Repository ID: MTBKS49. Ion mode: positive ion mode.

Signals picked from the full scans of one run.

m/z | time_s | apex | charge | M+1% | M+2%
383.255 | 957 | 1.4e2 | - | - | -
615.413 | 957 | 1.2e2 | - | - | -
650.432 | 957 | 1.1e2 | 1 | 55 | -
758.560 | 957 | 7.8e1 | - | - | -
871.500 | 957 | 5.3e1 | - | - | -
708.417 | 957 | 4.9e1 | - | - | -
666.410 | 957 | 4.7e1 | - | - | -
317.209 | 957 | 1.4e2 | - | - | -
649.407 | 957 | 1.2e2 | - | - | -
615.419 | 957 | 1.2e2 | - | - | -
435.292 | 957 | 9.3e1 | 1 | 39 | -
954.580 | 957 | 9.2e1 | - | - | -
655.279 | 957 | 6.6e1 | - | - | -
865.499 | 957 | 6.2e1 | - | - | -
341.212 | 957 | 4.4e1 | - | - | -
935.638 | 957 | 4.1e1 | - | - | -
649.417 | 958 | 1.2e2 | - | - | -
573.487 | 958 | 1.2e2 | - | - | -
616.417 | 958 | 1.2e2 | - | - | -
316.202 | 958 | 9.2e1 | - | - | -
451.284 | 958 | 8.5e1 | 1 | 45 | -
631.401 | 958 | 7.1e1 | - | - | -
626.288 | 958 | 6.6e1 | - | - | -
632.405 | 958 | 6.2e1 | - | - | -
343.227 | 958 | 5.4e1 | - | - | -
381.243 | 958 | 7.6e1 | - | - | -
671.279 | 958 | 6.0e1 | - | - | -
467.280 | 958 | 5.5e1 | - | - | -
724.481 | 958 | 4.2e1 | - | - | -
695.410 | 958 | 3.7e1 | - | - | -
681.413 | 958 | 3.6e1 | - | - | -
163.112 | 958 | 3.6e1 | - | - | -
963.598 | 958 | 3.4e1 | - | - | -
645.272 | 959 | 1.0e2 | 1 | 54 | -
665.395 | 959 | 7.8e1 | - | - | -
661.428 | 959 | 6.9e1 | - | - | -
315.194 | 959 | 5.7e1 | - | - | -
486.260 | 959 | 5.2e1 | 2 | 40 | -
688.434 | 959 | 4.1e1 | - | - | -
961.617 | 959 | 3.9e1 | - | - | -
237.146 | 959 | 3.7e1 | - | - | -
385.236 | 959 | 3.5e1 | - | - | -
833.487 | 959 | 9.4e1 | - | - | -
660.432 | 959 | 7.4e1 | - | - | -
906.572 | 959 | 7.1e1 | - | - | -
826.550 | 959 | 6.8e1 | - | - | -
866.541 | 960 | 5.4e1 | - | - | -
190.958 | 960 | 3.4e1 | - | - | -
911.545 | 960 | 7.1e1 | 1 | 46 | -
103.958 | 960 | 4.4e1 | - | - | -
860.532 | 961 | 4.0e1 | - | - | -
935.649 | 961 | 4.0e1 | - | - | -
547.435 | 961 | 3.8e1 | - | - | -
707.458 | 961 | 4.8e1 | - | - | -
745.433 | 962 | 1.2e2 | - | - | -
834.567 | 962 | 1.0e2 | 1 | 63 | -
934.632 | 962 | 7.8e1 | - | - | -
819.472 | 962 | 6.9e1 | - | - | -
779.436 | 962 | 5.8e1 | - | - | -
787.489 | 962 | 5.5e1 | - | - | -
794.543 | 962 | 5.0e1 | - | - | -
760.485 | 962 | 4.1e1 | - | - | -
426.396 | 962 | 3.7e1 | - | - | -
648.413 | 962 | 3.7e1 | - | - | -
895.427 | 962 | 3.6e1 | - | - | -
889.581 | 962 | 1.2e2 | - | - | -
739.400 | 962 | 8.2e1 | 1 | 53 | -
820.543 | 962 | 7.7e1 | - | - | -
746.447 | 962 | 6.5e1 | - | - | -
706.406 | 962 | 5.6e1 | - | - | -
734.444 | 962 | 3.9e1 | - | - | -
761.415 | 962 | 3.8e1 | - | - | -
897.428 | 962 | 3.8e1 | 1 | 55 | -
786.470 | 963 | 1.1e2 | - | - | -
543.368 | 963 | 5.7e1 | - | - | -
593.275 | 963 | 3.7e1 | - | - | -
801.460 | 963 | 5.4e1 | - | - | -
383.367 | 963 | 5.0e1 | - | - | -
647.394 | 963 | 4.8e1 | - | - | -
426.390 | 963 | 3.9e1 | - | - | -
629.483 | 965 | 4.1e1 | - | - | -
765.460 | 965 | 3.8e1 | - | - | -
142.098 | 965 | 3.6e1 | - | - | -
755.517 | 965 | 5.8e1 | - | - | -
758.561 | 965 | 4.9e1 | - | - | -
815.498 | 966 | 6.0e1 | - | - | -
651.437 | 966 | 4.1e1 | - | - | -
810.538 | 966 | 3.9e1 | - | - | -
817.485 | 967 | 1.1e2 | 1 | 56 | -
608.288 | 967 | 3.9e1 | - | - | -
581.425 | 967 | 3.8e1 | - | - | -
714.472 | 967 | 6.9e1 | - | - | -
383.361 | 967 | 5.8e1 | - | - | -
737.423 | 967 | 5.8e1 | 1 | 59 | -
771.428 | 967 | 5.8e1 | - | - | -
149.022 | 967 | 5.4e1 | - | - | -
804.539 | 967 | 4.6e1 | - | - | -
188.961 | 967 | 4.4e1 | - | - | -
783.473 | 967 | 4.2e1 | - | - | -
391.286 | 967 | 3.9e1 | - | - | -
673.417 | 967 | 3.7e1 | - | - | -
859.502 | 968 | 1.4e2 | 1 | 60 | 36
754.518 | 968 | 1.0e2 | - | - | -
712.446 | 968 | 7.2e1 | - | - | -
777.449 | 968 | 6.9e1 | - | - | -
778.498 | 968 | 5.6e1 | - | - | -
766.460 | 968 | 4.6e1 | - | - | -
866.599 | 968 | 5.6e1 | - | - | -
641.480 | 968 | 5.2e1 | - | - | -
921.617 | 968 | 4.7e1 | - | - | -
595.473 | 968 | 3.7e1 | - | - | -
674.440 | 969 | 7.3e1 | - | - | -
381.249 | 969 | 5.3e1 | - | - | -
631.414 | 969 | 3.6e1 | - | - | -
721.448 | 969 | 5.1e1 | - | - | -
653.308 | 970 | 7.6e1 | - | - | -
451.285 | 970 | 4.1e1 | - | - | -
535.383 | 970 | 3.5e1 | - | - | -
190.959 | 970 | 3.5e1 | - | - | -
106.908 | 970 | 8.9e1 | - | - | -
617.428 | 970 | 7.6e1 | 1 | 47 | -
383.252 | 970 | 4.2e1 | - | - | -
654.289 | 970 | 3.7e1 | - | - | -
599.418 | 971 | 8.1e1 | - | - | -
672.428 | 971 | 6.3e1 | 1 | 51 | -
317.209 | 971 | 4.4e1 | - | - | -
601.427 | 971 | 1.2e2 | - | - | -
108.907 | 971 | 9.3e1 | - | - | -
599.409 | 971 | 8.1e1 | - | - | -
584.428 | 971 | 8.1e1 | - | - | -
600.419 | 971 | 7.8e1 | - | - | -
585.429 | 971 | 6.8e1 | - | - | -
602.439 | 971 | 5.0e1 | - | - | -
953.569 | 971 | 4.4e1 | - | - | -
646.390 | 971 | 3.9e1 | - | - | -
640.430 | 971 | 3.8e1 | - | - | -
583.417 | 972 | 9.7e1 | - | - | -
831.513 | 972 | 6.1e1 | - | - | -
817.505 | 972 | 5.4e1 | - | - | -
229.138 | 972 | 4.5e1 | - | - | -
581.413 | 972 | 4.4e1 | - | - | -
633.423 | 972 | 3.6e1 | - | - | -
102.128 | 972 | 1.1e2 | - | - | -
826.568 | 972 | 6.8e1 | - | - | -
690.455 | 972 | 4.6e1 | - | - | -
367.341 | 972 | 4.5e1 | - | - | -
103.958 | 972 | 4.1e1 | - | - | -
674.449 | 973 | 7.3e1 | - | - | -
367.335 | 973 | 5.3e1 | 1 | 34 | -
391.285 | 973 | 4.4e1 | - | - | -
229.144 | 973 | 3.7e1 | - | - | -
738.547 | 974 | 7.4e1 | - | - | -
554.512 | 974 | 6.2e1 | - | - | -
513.383 | 974 | 3.8e1 | - | - | -
716.566 | 974 | 1.5e2 | 1 | 38 | -
704.287 | 976 | 4.4e1 | - | - | -
643.289 | 976 | 9.9e1 | - | - | -
581.247 | 976 | 5.7e1 | - | - | -
320.142 | 976 | 4.3e1 | - | - | -
739.285 | 976 | 3.6e1 | - | - | -
707.296 | 977 | 8.7e1 | - | - | -
257.131 | 977 | 8.2e1 | - | - | -
729.287 | 977 | 7.1e1 | - | - | -
715.203 | 977 | 6.5e1 | 1 | 59 | -
749.181 | 977 | 5.4e1 | - | - | -
722.288 | 977 | 4.2e1 | - | - | -
575.270 | 977 | 4.1e1 | - | - | -
677.269 | 977 | 9.9e1 | - | - | -
1251.533 | 977 | 7.0e1 | 1 | 82 | -
283.145 | 977 | 5.8e1 | - | - | -
745.274 | 977 | 5.7e1 | - | - | -
735.282 | 977 | 5.3e1 | 1 | 35 | -
740.291 | 977 | 5.2e1 | - | - | -
1277.558 | 977 | 4.7e1 | 1 | 85 | -
722.277 | 977 | 4.7e1 | - | - | -
746.302 | 977 | 3.6e1 | - | - | -
506.198 | 977 | 3.4e1 | - | - | -
1261.562 | 978 | 1.3e2 | 1 | 65 | 59
714.302 | 978 | 1.3e2 | - | - | -
717.284 | 978 | 1.1e2 | - | - | -
1279.567 | 978 | 1.1e2 | 1 | 66 | -
1227.556 | 978 | 9.8e1 | 1 | 81 | -
1244.565 | 978 | 5.3e1 | - | - | -
613.069 | 978 | 4.1e1 | - | - | -
328.136 | 978 | 4.0e1 | - | - | -
1243.553 | 978 | 3.8e1 | 1 | 97 | -
1322.497 | 978 | 3.5e1 | - | - | -
1319.500 | 978 | 3.5e1 | - | - | -
1245.569 | 978 | 1.5e2 | 1 | 83 | 50
698.318 | 978 | 1.3e2 | - | - | -
662.303 | 978 | 1.3e2 | 1 | 63 | -
710.299 | 978 | 1.1e2 | - | - | -
688.282 | 978 | 1.1e2 | - | - | -
682.321 | 978 | 1.1e2 | - | - | -
1228.557 | 978 | 8.5e1 | - | - | -
751.177 | 978 | 7.6e1 | - | - | -
716.324 | 978 | 7.1e1 | - | - | -
612.955 | 978 | 6.7e1 | - | - | -
661.269 | 978 | 6.0e1 | - | - | -
700.282 | 978 | 5.9e1 | - | - | -
